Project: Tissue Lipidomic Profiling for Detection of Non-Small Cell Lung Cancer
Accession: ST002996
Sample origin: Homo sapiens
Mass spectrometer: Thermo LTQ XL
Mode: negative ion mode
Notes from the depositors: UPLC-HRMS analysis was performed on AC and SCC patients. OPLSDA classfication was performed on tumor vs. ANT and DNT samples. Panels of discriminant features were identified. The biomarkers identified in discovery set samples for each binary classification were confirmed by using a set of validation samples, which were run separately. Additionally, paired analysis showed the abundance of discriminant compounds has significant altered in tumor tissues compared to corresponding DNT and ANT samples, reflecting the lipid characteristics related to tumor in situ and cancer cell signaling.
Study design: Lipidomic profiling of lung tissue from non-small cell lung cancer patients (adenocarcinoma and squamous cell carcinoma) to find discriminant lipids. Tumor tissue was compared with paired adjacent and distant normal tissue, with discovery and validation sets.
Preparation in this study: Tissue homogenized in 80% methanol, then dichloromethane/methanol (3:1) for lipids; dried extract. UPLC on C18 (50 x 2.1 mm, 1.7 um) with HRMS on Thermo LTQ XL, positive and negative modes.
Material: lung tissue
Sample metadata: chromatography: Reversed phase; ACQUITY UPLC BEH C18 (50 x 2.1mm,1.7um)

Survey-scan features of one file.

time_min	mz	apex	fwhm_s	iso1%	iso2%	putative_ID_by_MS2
0.49	292.8061	7.1e5	6	-	-
0.49	127.0361	6.9e5	12	-	-
0.49	152.8821	6.8e5	5	-	-
0.49	302.8348	6.6e5	9	-	-
0.53	187.0408	7.4e7	9	7	-
0.53	186.0444	1.8e7	9	-	-
0.53	246.9498	1.2e7	11	-	-
0.53	201.0370	1.1e7	11	6	-
0.53	135.0297	1.1e7	13	7	5
0.53	146.9816	4.5e6	9	-	-
0.53	146.0444	3.6e6	9	-	-
0.53	277.0729	3.4e6	11	10	-
0.53	201.0565	2.5e6	7	-	-
0.53	171.0625	2.5e6	11	-	-
0.53	189.0564	2.1e6	11	-	-
0.53	148.9786	1.6e6	7	-	-
0.53	115.0191	1.5e6	11	-	-
0.53	129.0154	1.4e6	9	-	-
0.53	236.0202	1.2e6	11	-	-
0.53	151.0247	9.8e5	15	-	-
0.53	230.0637	9.4e5	13	-	-
0.53	150.0407	8.3e5	13	-	-
0.53	312.8635	7.7e5	9	-	-
0.53	322.8923	7.1e5	9	-	-
0.53	254.9048	7.0e5	11	-	-
0.53	192.9886	6.9e5	9	-	-
0.53	292.9861	6.9e5	9	-	-
0.53	125.0228	6.7e5	13	-	-
0.53	248.9462	6.5e5	11	-	-
0.55	157.0104	9.2e6	11	4	-
0.55	199.0965	1.0e6	13	-	-
0.55	297.1336	9.6e5	12	-	-
0.55	172.9844	9.5e5	9	-	-
0.55	111.0184	9.0e5	14	-	-
0.55	121.0279	8.9e5	12	-	-
0.55	195.1016	8.3e5	11	-	-
0.55	413.1424	7.9e5	9	-	-
0.55	315.0982	7.9e5	9	-	-
0.55	236.0143	7.7e5	13	-	-
0.55	132.0287	7.5e5	29	-	-
0.55	411.1273	7.1e5	9	-	-
0.55	213.0483	6.8e5	13	-	-
0.55	215.0722	6.5e5	7	-	-
0.56	353.1600	3.1e6	10	16	-
0.56	225.0607	1.8e6	16	-	-
0.56	169.0857	1.6e6	17	13	-
0.56	189.1121	1.5e6	10	-	-
0.56	168.0264	1.1e6	13	-	-
0.56	138.0182	9.1e5	16	-	-
0.56	128.9580	8.5e5	13	-	-
0.56	183.0651	8.4e5	11	-	-
0.56	197.1171	8.1e5	11	-	-
0.56	130.0858	7.3e5	12	-	-
0.56	164.0703	6.7e5	13	-	-
0.56	263.1282	6.5e5	11	-	-
0.60	483.1822	9.4e5	10	-	-
0.60	281.1387	9.2e5	11	-	-
0.60	225.1123	8.4e5	11	-	-
0.60	279.1231	7.6e5	13	-	-
0.60	295.1082	7.3e5	10	-	-
0.60	488.2369	7.1e5	10	-	-
0.60	131.0811	6.8e5	23	-	-
0.63	471.0609	2.9e6	11	22	67
0.63	461.0323	1.8e6	10	24	95
0.63	539.0481	1.0e6	11	29	71
0.63	193.0859	8.9e5	12	-	-
0.63	515.0870	7.7e5	9	-	-
0.63	511.2133	7.2e5	9	24	-
0.63	207.1016	6.7e5	13	-	-
0.67	173.1030	1.6e6	25	-	-
0.67	293.1752	1.3e6	11	19	-
0.67	309.2065	7.6e5	11	19	-
0.69	666.0591	2.5e7	9	45	13
0.69	265.1474	7.0e6	11	13	5
0.69	664.0644	1.5e6	9	32	-
0.71	335.2223	7.8e5	16	22	-
0.71	311.2222	6.5e5	18	-	-
0.74	309.1736	1.8e6	12	17	104
0.74	154.0607	1.3e6	31	-	-
0.78	619.2880	2.1e6	13	33	10
0.78	353.1997	1.4e6	12	19	7
0.81	319.2271	3.0e6	12	20	-
0.81	507.2716	2.9e6	12	29	-
0.81	531.2716	8.0e5	12	23	-
0.81	397.2255	7.6e5	14	19	-
0.81	595.2880	7.5e5	12	28	-
0.81	554.2874	6.9e5	17	23	-
0.83	293.1788	5.9e6	9	16	5
0.83	524.2769	4.7e6	12	31	-
0.83	588.3298	3.4e6	9	33	6
0.83	325.1837	2.6e6	12	18	5
0.83	568.2648	1.2e6	9	24	-
0.87	500.2775	5.0e7	11	28	5
0.87	564.3297	2.2e6	13	31	7
0.87	124.9976	1.1e6	17	-	-
0.90	476.2771	4.6e6	9	22	-
0.90	528.2720	3.0e6	9	31	-
0.90	571.2877	1.4e6	12	30	-	LPI 16:0, C25H49O12P [M-H]-
0.90	269.2116	1.3e6	12	13	-
0.94	526.2928	2.9e6	12	36	-
0.94	339.1992	1.9e6	12	21	-
0.94	522.2824	1.8e6	14	31	-
0.94	337.2048	1.2e6	9	21	-
0.97	509.2872	8.0e6	12	27	6
0.97	473.2814	3.3e6	10	31	-
0.97	483.2717	2.4e6	14	25	-
0.97	597.3036	2.0e6	14	27	-
0.97	325.2377	8.3e5	12	-	-
0.99	489.2763	3.0e6	10	33	5
0.99	502.2945	1.0e6	8	39	-
0.99	694.3927	8.3e5	15	38	-
0.99	295.2271	8.0e5	23	-	-
0.99	381.2308	7.4e5	10	-	-
0.99	718.3928	7.3e5	17	-	-
0.99	255.2321	7.2e5	12	-	-
1.03	648.3513	7.1e5	21	16	-
1.06	540.3295	1.3e7	12	27	6
1.06	528.3083	7.4e6	12	32	5
1.06	608.3559	3.3e6	13	27	-
1.06	592.3247	2.2e6	15	31	-
1.06	624.3507	1.1e6	11	37	-
1.06	720.4079	6.5e5	17	40	-
1.10	566.3452	2.9e6	14	30	7
1.10	638.3666	2.5e6	14	35	-
1.10	618.3403	1.7e6	17	43	-
1.10	321.2098	1.0e6	17	21	-
1.10	676.3818	7.2e5	19	39	-
1.13	478.2928	1.2e7	14	28	3
1.13	452.2773	6.4e6	12	23	4
1.13	634.3715	2.1e6	14	36	-
1.13	664.3823	1.4e6	18	37	-
1.13	680.3770	9.9e5	21	32	-
1.13	606.3404	9.0e5	18	31	-
1.15	550.3140	1.7e6	13	34	-
1.15	133.0126	1.6e6	14	-	-
1.15	690.3974	1.1e6	16	33	-
1.15	713.3504	8.0e5	13	44	-
1.15	753.3816	7.6e5	12	49	-
1.15	706.3923	7.2e5	24	-	-
1.15	506.2874	6.6e5	12	-	-
1.18	704.4128	1.0e6	15	46	-
1.18	524.3339	9.8e5	9	26	-
1.22	599.3193	1.9e7	12	30	7
1.22	481.3523	2.9e6	11	31	-
1.22	680.4132	8.0e5	13	34	-
1.22	608.3195	7.5e5	14	-	-
1.25	436.2823	8.0e6	12	21	-
1.25	524.2981	6.5e6	14	29	5
1.25	534.3189	3.4e6	16	26	-
1.25	697.3554	2.4e6	14	38	12
1.25	636.3509	1.1e6	14	38	-
1.25	526.3501	1.1e6	14	30	-
1.25	390.2675	1.0e6	9	24	-
1.25	578.3457	1.0e6	17	-	-
1.25	706.4281	7.2e5	14	38	-
1.29	622.3350	1.2e6	16	40	-
1.29	438.2991	6.6e5	11	-	-
1.31	462.2981	2.9e6	14	25	-
1.31	694.4290	1.2e6	12	32	-
1.34	722.4239	8.2e5	14	39	-
1.34	563.3537	7.2e5	19	-	-
1.38	650.3658	1.3e6	19	-	-
1.38	922.5303	6.5e5	24	-	-
1.41	652.3824	1.0e6	17	36	-
1.44	692.4133	6.8e5	36	47	-
1.46	568.3609	8.7e6	13	34	8
1.46	511.3029	8.3e6	24	28	5
1.46	620.3558	2.8e6	19	36	-
1.46	425.3264	2.4e6	11	30	-
1.46	666.3996	1.5e6	17	37	-
1.46	518.3240	8.2e5	11	-	-
1.50	419.2559	1.2e7	9	22	-
1.50	451.2821	4.5e6	11	26	-
1.50	576.3296	2.8e6	30	29	-
1.50	133.0127	2.4e6	19	-	-
1.50	612.3657	2.3e6	13	38	-
1.50	562.3504	2.2e6	20	-	-
1.50	648.3872	1.9e6	13	35	-
1.50	600.3660	1.8e6	15	37	-
1.50	602.3458	1.8e6	20	35	-
1.50	271.2272	1.7e6	24	-	-
1.50	297.2428	1.5e6	13	26	-
1.50	630.3767	1.5e6	15	30	-
1.50	650.4035	1.5e6	13	27	-
1.50	632.3558	1.4e6	15	29	-
1.50	834.4765	1.4e6	24	-	-
1.50	814.4497	1.3e6	15	-	-
1.50	594.3399	1.2e6	13	45	44
1.50	702.3976	1.2e6	15	32	-
1.50	594.3760	1.2e6	11	27	-
1.50	644.3565	1.2e6	13	43	-
1.50	303.2322	1.0e6	8	-	-
1.50	620.3923	1.0e6	11	38	-
1.50	646.3714	9.7e5	15	-	-
1.50	682.3712	9.4e5	11	44	-
1.50	686.3667	9.0e5	13	-	-
1.50	584.3343	8.8e5	15	53	-
1.50	700.3824	8.7e5	15	38	-
1.50	886.5083	8.7e5	19	55	-
1.50	321.2099	8.0e5	11	-	-
